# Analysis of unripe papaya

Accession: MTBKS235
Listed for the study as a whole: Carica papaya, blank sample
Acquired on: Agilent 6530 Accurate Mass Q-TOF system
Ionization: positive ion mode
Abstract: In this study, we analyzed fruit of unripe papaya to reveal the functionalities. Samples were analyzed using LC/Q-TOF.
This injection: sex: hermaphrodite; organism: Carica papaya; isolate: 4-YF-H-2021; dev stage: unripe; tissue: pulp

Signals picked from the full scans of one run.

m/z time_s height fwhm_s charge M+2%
230.244 1945 1.5e3 6 - -
441.297 1945 1.9e3 4 - -
130.049 1945 1.4e3 2 - -
284.328 1945 1.2e3 14 - -
485.356 1946 1.8e3 9 - -
230.242 1947 1.6e3 2 - -
57.071 1948 2.9e3 5 - -
223.095 1948 1.4e3 3 - -
310.200 1948 2.2e3 4 - -
297.239 1948 2.0e3 6 - -
405.299 1948 1.3e3 10 - -
301.138 1949 2.6e3 4 - -
149.120 1949 1.2e3 4 - -
274.187 1949 2.1e3 3 - -
317.112 1949 1.4e3 3 - -
130.052 1949 1.4e3 11 - -
424.356 1949 1.2e3 5 - -
663.451 1950 1.5e3 14 1 -
463.342 1950 1.2e3 3 - -
340.398 1950 3.6e3 2 1 -
114.097 1950 1.5e3 2 - -
278.252 1950 3.2e3 3 - -
172.104 1951 1.5e3 2 - -
130.158 1951 1.5e3 7 - -
463.345 1951 1.8e3 6 - -
274.192 1951 1.5e3 3 - -
391.284 1952 1.5e3 7 - -
343.152 1952 1.4e3 4 - -
193.144 1952 1.2e3 14 - -
117.093 1952 1.2e3 3 - -
240.133 1953 1.3e3 1 - -
420.318 1954 3.5e3 3 - -
297.244 1954 2.1e3 6 - -
405.294 1954 1.3e3 2 - -
230.249 1954 1.2e3 1 - -
302.146 1955 1.4e3 3 - -
121.030 1955 2.6e3 5 - -
441.307 1956 1.7e3 5 - -
59.059 1956 2.8e3 9 - -
280.292 1956 1.8e3 3 - -
579.293 1957 1.3e3 3 - -
324.213 1958 1.3e3 7 - -
340.391 1958 2.9e3 28 - -
151.029 1958 1.4e3 4 - -
663.447 1958 1.3e3 5 - -
228.193 1959 1.9e3 2 - -
405.298 1959 1.4e3 10 - -
658.509 1959 1.3e3 11 - -
441.319 1960 2.6e3 5 - -
172.097 1960 1.9e3 7 - -
321.165 1962 2.5e3 6 1 -
380.331 1963 1.2e3 9 - -
199.167 1963 1.3e3 2 - -
441.309 1963 1.9e3 3 - -
261.108 1964 3.1e3 14 - -
278.247 1965 1.9e3 8 - -
273.184 1966 1.8e3 5 - -
452.321 1967 2.4e3 17 - -
261.236 1968 1.5e3 6 - -
368.422 1968 1.3e3 9 - -
207.161 1968 1.2e3 8 - -
122.095 1969 1.3e3 11 - -
457.272 1970 1.2e3 4 - -
452.320 1970 2.3e3 26 - -
405.297 1970 1.3e3 24 - -
158.079 1970 1.2e3 6 - -
172.096 1970 1.8e3 10 - -
401.374 1970 1.4e3 2 - -
270.168 1970 1.3e3 14 - -
452.324 1971 2.0e3 4 - -
360.359 1971 3.5e3 6 1 -
228.197 1972 1.7e3 5 - -
117.091 1972 1.4e3 12 - -
457.265 1973 1.4e3 3 - -
441.300 1973 2.1e3 4 - -
556.449 1974 1.3e3 10 - -
776.567 1974 1.2e3 7 - -
193.142 1974 1.2e3 4 - -
722.336 1976 1.8e3 6 2 -
122.096 1976 1.3e3 6 - -
205.135 1976 1.3e3 5 - -
207.161 1976 1.2e3 7 - -
228.194 1977 2.6e3 19 - -
172.096 1977 1.9e3 5 - -
324.287 1977 3.4e3 5 - -
337.212 1977 3.0e3 5 - -
492.323 1977 1.8e3 7 - -
722.836 1977 1.6e3 5 - -
459.319 1977 1.4e3 6 - -
441.295 1977 3.6e3 25 - -
130.049 1977 1.5e3 18 - -
449.327 1977 1.3e3 14 - -
475.294 1978 2.2e3 5 1 -
244.188 1978 1.3e3 6 - -
240.129 1978 1.3e3 8 - -
432.307 1978 2.0e3 5 - -
172.095 1980 1.8e3 1 - -
230.245 1980 1.3e3 16 - -
732.545 1981 1.6e3 2 1 -
732.539 1982 1.5e3 7 - -
427.310 1983 1.2e3 14 - -
228.197 1983 2.3e3 3 - -
205.135 1984 1.2e3 6 - -
240.131 1985 1.3e3 3 - -
228.226 1986 1.7e3 3 - -
172.098 1986 2.1e3 6 - -
270.170 1986 1.6e3 18 - -
366.299 1986 1.9e3 5 1 -
228.194 1986 2.1e3 3 - -
427.306 1988 1.4e3 2 - -
450.354 1988 3.1e3 52 - -
688.513 1988 2.2e3 7 - -
172.094 1990 2.0e3 8 - -
405.297 1991 1.3e3 4 - -
280.161 1991 2.1e3 19 - -
130.050 1991 2.0e3 8 - -
427.310 1991 1.2e3 5 - -
172.131 1992 2.7e3 7 - -
59.057 1992 1.9e3 29 - -
240.131 1992 1.5e3 4 - -
207.161 1992 1.3e3 25 - -
507.483 1993 1.9e3 5 - -
392.178 1993 2.1e3 4 - -
765.851 1995 2.1e3 4 - -
765.354 1996 2.0e3 5 2 -
644.489 1996 3.0e3 8 1 -
89.059 1996 1.7e3 2 - -
457.270 1997 1.3e3 5 - -
427.308 1999 1.3e3 5 - -
193.144 1999 1.3e3 5 - -
130.049 2000 1.5e3 17 - -
228.195 2001 2.5e3 22 - -
644.481 2001 1.2e3 5 - -
171.147 2001 2.6e3 59 - -
270.167 2001 1.4e3 19 - -
664.454 2001 1.2e3 9 - -
172.095 2002 2.2e3 11 - -
370.195 2002 1.6e3 1 - -
112.086 2003 1.4e3 17 - -
117.091 2003 1.4e3 20 - -
230.245 2004 1.2e3 22 - -
370.197 2004 1.4e3 8 - -
240.130 2004 1.3e3 4 - -
172.098 2005 1.9e3 6 - -
468.434 2006 2.9e3 4 1 -
658.511 2006 1.3e3 6 - -
158.151 2007 1.3e3 11 - -
193.143 2007 1.2e3 8 - -
275.254 2007 1.5e3 14 - -
664.451 2007 1.2e3 5 - -
441.296 2008 1.9e3 6 - -
427.314 2008 1.4e3 1 2 -
391.281 2008 2.1e3 53 - -
452.322 2009 1.9e3 8 - -
370.127 2009 1.5e3 3 - -
441.303 2010 2.0e3 6 - -
205.138 2010 1.2e3 3 - -
130.158 2010 1.9e3 30 - -
270.167 2010 1.3e3 2 - -
760.575 2010 1.2e3 29 - -
557.440 2011 2.0e3 3 - -
400.165 2011 1.5e3 6 - -
300.991 2011 1.4e3 6 - -
255.249 2011 2.3e3 6 - -
228.197 2012 2.4e3 3 - -
452.321 2012 1.9e3 35 - -
59.059 2012 1.8e3 10 - -
275.259 2012 1.4e3 2 - -
922.010 2012 3.0e3 3 1 -
261.112 2012 2.9e3 4 - -
172.098 2012 1.9e3 2 - -
808.379 2012 1.8e3 3 2 -
336.316 2012 1.7e3 4 - -
449.332 2012 1.2e3 4 - -
270.171 2012 1.5e3 7 - -
121.051 2012 1.3e3 3 - -
380.334 2013 1.8e3 7 - -
344.314 2014 1.3e3 6 - -
394.317 2014 1.4e3 4 - -
427.308 2014 1.3e3 3 - -
663.450 2015 2.1e3 42 - -
172.098 2015 2.4e3 2 - -
391.287 2015 2.4e3 2 1 -
228.197 2015 2.2e3 2 - -
340.395 2015 1.6e3 2 - -
464.356 2016 1.7e3 2 - -
462.343 2016 1.3e3 5 - -
336.309 2016 2.9e3 10 - -
117.091 2016 1.4e3 18 - -
462.338 2016 1.3e3 6 - -
467.294 2016 1.2e3 5 - -
130.048 2017 1.4e3 2 - -
319.282 2017 1.4e3 11 - -
228.193 2017 2.6e3 1 - -
450.355 2018 2.6e3 18 - -
240.131 2018 1.2e3 7 - -
513.414 2018 2.0e3 7 - -
418.292 2019 1.6e3 6 - -
313.362 2019 1.3e3 10 - -
338.218 2019 1.2e3 5 - -
